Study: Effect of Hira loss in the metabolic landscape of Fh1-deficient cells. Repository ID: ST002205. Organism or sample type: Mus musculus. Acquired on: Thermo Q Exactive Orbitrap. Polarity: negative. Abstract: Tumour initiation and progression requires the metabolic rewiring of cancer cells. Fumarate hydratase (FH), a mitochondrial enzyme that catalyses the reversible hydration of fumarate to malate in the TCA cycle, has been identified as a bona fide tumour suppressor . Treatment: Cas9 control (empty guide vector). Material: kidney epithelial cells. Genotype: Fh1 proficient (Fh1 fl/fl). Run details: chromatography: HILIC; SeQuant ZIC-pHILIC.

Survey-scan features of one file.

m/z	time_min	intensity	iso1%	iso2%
343.068	12.63	1.8e5	-	-
195.051	12.63	9.2e4	-	-
478.923	12.63	8.6e4	-	-
118.999	12.65	1.2e5	-	-
358.948	12.65	9.0e4	-	-
191.020	12.67	7.9e5	-	-
603.967	12.67	5.6e5	17	-
317.100	12.67	1.2e5	-	-
96.962	12.67	9.8e4	-	-
527.958	12.69	6.5e5	29	18
440.133	12.69	5.3e5	22	-
149.009	12.69	1.7e5	-	-
701.944	12.69	1.4e5	-	-
126.499	12.69	1.3e5	-	-
427.027	12.69	1.1e5	-	-
154.975	12.69	1.0e5	-	-
223.029	12.69	9.9e4	-	-
219.563	12.71	7.6e5	19	-
263.476	12.71	2.5e5	-	-
282.963	12.73	3.1e5	-	-
157.087	12.73	1.7e5	-	-
506.020	12.73	1.0e5	-	-
723.922	12.73	9.5e4	-	-
284.911	12.75	1.2e5	-	-
125.025	12.77	2.0e5	-	-
125.900	12.77	1.5e5	-	-
325.001	12.77	1.1e5	-	-
205.036	12.77	9.8e4	-	-
303.084	12.79	1.1e6	12	-
742.070	12.79	1.5e5	30	-
309.507	12.79	9.4e4	-	-
401.051	12.81	5.1e5	18	-
625.949	12.81	1.2e5	-	-
401.062	12.81	9.5e4	-	-
98.956	12.83	4.7e5	-	-
138.971	12.88	4.1e5	-	-
198.992	12.88	1.9e5	-	-
200.987	12.88	1.4e5	-	-
184.959	12.90	2.8e5	-	-
187.025	12.90	2.7e5	-	-
219.187	12.94	8.7e4	-	-
402.012	12.96	4.0e5	15	-
99.045	12.96	8.9e4	-	-
88.988	13.00	9.1e5	-	-
289.068	13.00	6.0e5	11	-
387.036	13.00	4.3e5	9	-
394.847	13.00	1.8e5	-	-
271.058	13.00	1.7e5	-	-
387.046	13.00	1.6e5	-	-
352.891	13.00	9.7e4	-	-
186.965	13.02	1.0e5	-	-
354.839	13.04	9.3e4	-	-
588.076	13.06	3.4e5	15	-
125.900	13.06	1.5e5	-	-
243.018	13.06	1.2e5	-	-
219.165	13.06	9.7e4	-	-
293.534	13.06	9.0e4	-	-
130.087	13.08	6.0e5	-	-
254.904	13.10	9.0e5	-	-
611.146	13.10	3.3e5	29	-
305.069	13.10	2.5e5	30	-
153.067	13.10	1.9e5	-	-
292.915	13.10	1.5e5	-	-
236.975	13.10	1.0e5	-	-
96.956	13.10	9.6e4	-	-
196.886	13.12	6.3e5	-	-
275.089	13.12	1.4e5	-	-
175.937	13.12	9.0e4	-	-
93.035	13.14	1.1e6	-	-
371.539	13.14	9.8e5	28	-
353.005	13.14	1.9e5	-	-
98.956	13.16	1.2e6	-	-
176.917	13.16	7.5e5	-	-
85.029	13.16	5.2e5	-	-
744.086	13.16	4.7e5	24	-
216.910	13.16	3.7e5	-	-
308.049	13.16	2.1e5	-	-
118.942	13.16	1.4e5	-	-
334.871	13.16	1.3e5	-	-
198.928	13.16	9.3e4	-	-
195.927	13.18	6.9e5	-	-
98.964	13.18	2.1e5	-	-
97.960	13.18	1.6e5	-	-
176.927	13.19	6.9e5	-	-
216.919	13.19	1.7e5	-	-
266.901	13.19	1.5e5	-	-
126.056	13.19	9.3e4	-	-
261.073	13.21	1.1e6	11	-
130.087	13.21	6.1e5	8	-
266.741	13.21	1.8e5	-	-
314.896	13.21	1.8e5	-	-
125.900	13.21	1.3e5	-	-
294.863	13.21	1.1e5	-	-
96.977	13.21	1.1e5	-	-
272.915	13.23	2.6e5	-	-
252.915	13.23	1.7e5	-	-
229.047	13.23	1.1e5	-	-
247.058	13.25	3.7e5	6	-
465.983	13.25	1.2e5	-	-
268.740	13.27	2.0e5	-	-
352.959	13.27	1.7e5	-	-
236.894	13.29	1.4e5	-	-
314.871	13.29	8.7e4	-	-
412.883	13.31	2.6e5	-	-
254.992	13.31	9.5e4	-	-
139.007	13.33	1.1e6	-	-
93.035	13.33	1.1e6	-	-
244.998	13.33	2.3e5	-	-
133.087	13.33	9.0e4	-	-
154.966	13.35	9.0e5	-	-
512.824	13.35	1.7e5	-	-
282.954	13.37	9.0e5	-	-
168.981	13.37	8.9e5	-	-
314.906	13.37	3.2e5	-	-
406.035	13.37	1.0e5	-	-
106.981	13.37	9.4e4	-	-
80.965	13.39	2.8e5	-	-
219.171	13.39	2.0e5	-	-
390.902	13.39	1.0e5	-	-
504.013	13.39	1.0e5	-	-
87.009	13.41	3.9e5	-	-
292.924	13.43	9.9e5	-	-
274.058	13.43	1.0e5	-	-
125.900	13.43	1.0e5	-	-
284.911	13.43	9.3e4	-	-
388.935	13.47	1.5e5	-	-
129.033	13.49	3.8e5	-	-
290.968	13.49	2.1e5	-	-
580.940	13.49	1.5e5	-	-
504.930	13.51	1.8e5	-	-
251.962	13.51	1.2e5	-	-
602.923	13.51	1.0e5	-	-
604.071	13.53	1.5e5	-	-
125.900	13.53	1.0e5	-	-
442.018	13.55	2.3e5	-	-
189.041	13.55	1.3e5	-	-
234.969	13.55	9.8e4	-	-
96.972	13.56	1.2e5	-	-
195.992	13.58	9.6e4	-	-
175.025	13.60	9.3e4	-	-
136.992	13.62	5.9e5	-	-
125.900	13.62	1.1e5	-	-
80.965	13.66	3.0e5	-	-
414.847	13.66	1.6e5	-	-
282.963	13.70	1.5e5	-	-
93.035	13.72	1.0e6	-	-
334.880	13.74	7.2e5	6	-
205.036	13.74	3.6e5	-	-
394.847	13.74	2.3e5	-	-
263.041	13.74	2.1e5	-	-
184.986	13.76	8.8e5	4	-
236.984	13.76	2.3e5	-	-
265.148	13.76	2.3e5	-	-
189.004	13.76	1.1e5	-	-
172.001	13.80	8.8e4	-	-
116.983	13.82	1.4e5	-	-
314.962	13.82	1.1e5	-	-
363.126	13.82	1.1e5	-	-
125.900	13.90	1.0e5	-	-
422.089	13.92	1.3e5	-	-
173.009	13.93	6.0e5	7	-
191.029	13.95	9.3e4	-	-
178.885	13.97	4.9e5	-	-
255.913	13.97	1.2e5	-	-
93.035	13.99	1.0e6	-	-
352.891	13.99	1.1e5	-	-
248.024	14.01	1.3e5	-	-
172.993	14.01	1.1e5	-	-
197.895	14.05	5.8e5	14	-
191.011	14.05	9.8e4	-	-
481.978	14.07	4.7e5	-	-
194.901	14.07	2.9e5	-	-
219.171	14.07	1.9e5	-	-
198.894	14.07	1.8e5	-	-
147.030	14.09	8.6e5	7	-
75.009	14.09	4.1e5	-	-
354.839	14.09	2.0e5	-	-
219.165	14.09	9.5e4	-	-
98.967	14.13	1.8e5	-	-
125.900	14.13	9.4e4	-	-
144.759	14.15	1.1e5	-	-
93.035	14.23	1.1e6	-	-
125.900	14.23	9.8e4	-	-
107.050	14.23	9.4e4	-	-
111.009	14.25	6.0e5	-	-
125.900	14.30	1.1e5	-	-
236.903	14.32	3.7e5	-	-
233.031	14.32	1.9e5	-	-
314.881	14.38	8.3e5	-	-
111.009	14.38	7.4e5	-	-
275.873	14.38	2.0e5	-	-
96.972	14.38	1.4e5	-	-
332.891	14.38	1.2e5	-	-
141.003	14.38	1.2e5	-	-
296.870	14.38	1.1e5	-	-
256.911	14.38	9.4e4	-	-
274.873	14.40	1.2e6	-	-
348.903	14.40	1.1e5	-	-
392.858	14.40	1.1e5	-	-
176.896	14.40	8.6e4	-	-
121.030	14.42	7.6e5	-	-
352.850	14.42	2.5e5	24	-
374.847	14.42	1.6e5	-	-
270.926	14.42	1.1e5	-	-
87.009	14.44	4.1e5	-	-
198.955	14.50	9.4e4	-	-
129.092	14.54	8.5e5	-	-
87.009	14.54	4.0e5	-	-
78.919	14.56	2.1e5	-	-
174.989	14.58	2.2e5	-	-
125.900	14.58	1.1e5	-	-
178.894	14.60	9.4e4	-	-
428.017	14.60	8.7e4	-	-
216.929	14.64	3.1e5	-	-
336.888	14.64	1.3e5	-	-
191.028	14.66	1.7e5	-	-
521.985	14.66	1.4e5	-	-
129.092	14.67	7.9e5	-	-
265.058	14.67	1.6e5	-	-
267.019	14.67	1.5e5	-	-
385.017	14.67	9.1e4	-	-
191.011	14.69	1.8e5	-	-
110.072	14.69	9.7e4	-	-
525.995	14.69	9.1e4	-	-
93.035	14.71	1.1e6	-	-
87.009	14.71	4.3e5	-	-
96.977	14.71	1.2e5	-	-
225.008	14.73	9.4e5	7	6
243.076	14.73	9.1e4	-	-
358.902	14.75	5.0e5	-	-
210.992	14.75	9.8e4	-	-
87.009	14.79	4.2e5	-	-
338.989	14.79	4.0e5	-	-
129.033	14.79	3.7e5	-	-
209.009	14.79	1.7e5	-	-
125.900	14.79	9.1e4	-	-
237.008	14.81	2.9e5	-	-
155.035	14.81	1.0e5	-	-
192.912	14.83	1.9e5	-	-
253.003	14.83	1.1e5	-	-
195.906	14.85	5.5e5	12	-
80.917	14.85	2.6e5	-	-
129.092	14.87	8.0e5	-	-
78.959	14.87	6.9e5	-	-
118.918	14.87	1.3e5	-	-
83.014	14.87	9.9e4	-	-
272.884	14.89	5.9e5	-	-
352.850	14.89	1.9e5	19	-
273.884	14.89	1.3e5	-	-
196.904	14.93	1.1e5	-	-
103.999	14.95	4.6e5	-	-
78.919	14.95	2.5e5	-	-
320.063	14.95	1.2e5	-	-
143.916	14.97	1.2e5	-	-
195.087	15.01	1.4e5	-	-
131.083	15.03	7.2e5	6	-
271.082	15.03	2.0e5	-	-
293.064	15.03	1.4e5	-	-
125.900	15.03	9.5e4	-	-
156.078	15.03	8.7e4	-	-
78.919	15.04	2.5e5	-	-
174.102	15.04	9.2e4	-	-
87.009	15.08	4.6e5	-	-
435.046	15.08	9.6e4	-	-
138.020	15.10	7.9e5	-	-
241.003	15.10	1.6e5	-	-
87.045	15.12	8.9e5	-	-
121.030	15.12	8.3e5	-	-
129.092	15.14	8.3e5	11	-
253.003	15.14	9.0e4	-	-
80.917	15.16	2.8e5	-	-
114.933	15.16	2.1e5	-	-
125.900	15.20	8.7e4	-	-
129.092	15.22	7.9e5	12	-
127.040	15.22	9.0e4	-	-
270.926	15.22	8.8e4	-	-
78.959	15.24	6.2e5	-	-
191.013	15.24	1.6e5	-	-
194.937	15.24	8.7e4	-	-
93.001	15.30	9.8e4	-	-
254.921	15.30	8.8e4	-	-
96.960	15.32	5.4e5	-	-
152.987	15.34	3.7e5	-	-
191.012	15.34	1.7e5	-	-
372.972	15.36	1.4e5	-	-
87.009	15.38	4.5e5	-	-
194.902	15.40	1.0e5	-	-
86.025	15.41	1.3e5	-	-
212.971	15.41	1.1e5	-	-
286.014	15.41	9.2e4	-	-
85.029	15.43	3.0e5	-	-
254.982	15.43	1.8e5	-	-
93.035	15.45	1.0e6	-	-
408.880	15.45	1.2e5	-	-
330.902	15.47	5.7e5	-	-
226.987	15.47	9.5e4	-	-
312.892	15.49	6.5e5	-	-
348.913	15.49	2.2e5	-	-
294.881	15.49	8.9e4	-	-
125.900	15.49	8.6e4	-	-
78.919	15.51	3.1e5	-	-
313.891	15.51	1.2e5	-	-
193.024	15.57	4.2e5	-	-
222.992	15.57	1.0e5	-	-
175.947	15.57	9.7e4	-	-
85.029	15.59	3.0e5	-	-
191.011	15.59	1.9e5	-	-
390.869	15.59	1.7e5	-	-
92.022	15.63	1.2e5	-	-
235.914	15.63	9.1e4	-	-
390.950	15.63	9.1e4	-	-
234.914	15.65	7.5e5	-	-
96.960	15.65	3.6e5	-	-
294.994	15.65	2.6e5	-	-
331.902	15.67	9.3e4	-	-
80.917	15.71	3.8e5	-	-
191.029	15.71	2.0e5	-	-
254.982	15.73	2.0e5	-	-
129.092	15.75	7.4e5	-	-
85.029	15.75	3.3e5	-	-
125.900	15.75	1.2e5	-	-
312.973	15.77	1.7e5	-	-
253.924	15.77	1.4e5	-	-
140.011	15.77	8.7e4	-	-
191.013	15.78	1.7e5	-	-
93.035	15.80	1.0e6	-	-
94.993	15.80	3.1e5	-	-
254.883	15.90	5.3e5	-	-
250.003	15.90	1.3e5	-	-
330.862	15.90	1.3e5	-	-
212.971	15.90	1.1e5	-	-
100.986	15.92	4.7e5	-	-
80.917	15.92	4.0e5	-	-
191.011	15.92	1.9e5	-	-
332.860	15.92	1.5e5	-	-
125.900	15.94	8.9e4	-	-
252.885	15.96	4.9e5	-	-
78.959	15.96	4.6e5	-	-
87.009	15.98	4.7e5	-	-
123.057	16.00	1.5e5	-	-
125.900	16.00	8.9e4	-	-
155.002	16.02	9.5e4	-	-
116.929	16.04	1.1e6	-	-
87.009	16.06	4.1e5	-	-
118.918	16.06	1.1e5	-	-
78.919	16.08	3.7e5	-	-
215.057	16.08	2.7e5	-	-
129.033	16.10	4.0e5	-	-
184.062	16.10	3.1e5	14	-
172.026	16.12	1.2e5	-	-
129.092	16.16	8.3e5	-	-
90.971	16.18	1.6e5	-	-
158.926	16.20	2.4e5	-	-
125.900	16.20	9.6e4	-	-
80.917	16.22	4.2e5	-	-
85.029	16.22	3.0e5	-	-
117.929	16.22	1.6e5	-	-
282.099	16.22	1.1e5	-	-
93.035	16.24	1.0e6	-	-
340.841	16.24	1.5e5	-	-
87.009	16.25	4.4e5	-	-
229.072	16.25	1.5e5	-	-
240.088	16.25	9.6e4	-	-
140.072	16.27	6.8e5	-	-
195.051	16.27	1.4e5	-	-
238.109	16.29	4.7e5	-	-
235.954	16.29	3.7e5	-	-
146.046	16.29	1.5e5	-	-
173.046	16.31	2.8e5	-	-
199.061	16.31	1.9e5	-	-
313.932	16.31	1.6e5	15	-
201.077	16.31	1.3e5	-	-
243.088	16.31	1.3e5	-	-
269.104	16.31	8.7e4	-	-
100.986	16.33	7.8e5	-	-
170.082	16.33	1.3e5	-	-
165.020	16.37	5.2e5	-	-
187.061	16.37	2.1e5	-	-
240.144	16.37	8.8e4	-	-
185.046	16.39	1.3e5	-	-
241.072	16.39	1.3e5	-	-
237.125	16.41	5.8e5	15	-
159.066	16.41	2.0e5	-	-
142.917	16.41	1.8e5	-	-
174.955	16.41	1.3e5	-	-
398.825	16.41	1.0e5	-	-
260.893	16.41	1.0e5	-	-
120.972	16.43	1.3e5	-	-
93.035	16.45	9.7e5	-	-
164.036	16.45	2.7e5	-	-
96.977	16.45	1.5e5	-	-
100.986	16.47	9.1e5	-	-
293.177	16.47	4.3e5	-	-
381.204	16.47	1.0e5	27	-
140.920	16.49	1.7e5	-	-
239.141	16.51	6.4e5	-	-
154.948	16.51	3.6e5	-	-
76.970	16.51	2.7e5	-	-
173.958	16.51	2.3e5	16	-
169.099	16.53	7.8e5	10	-
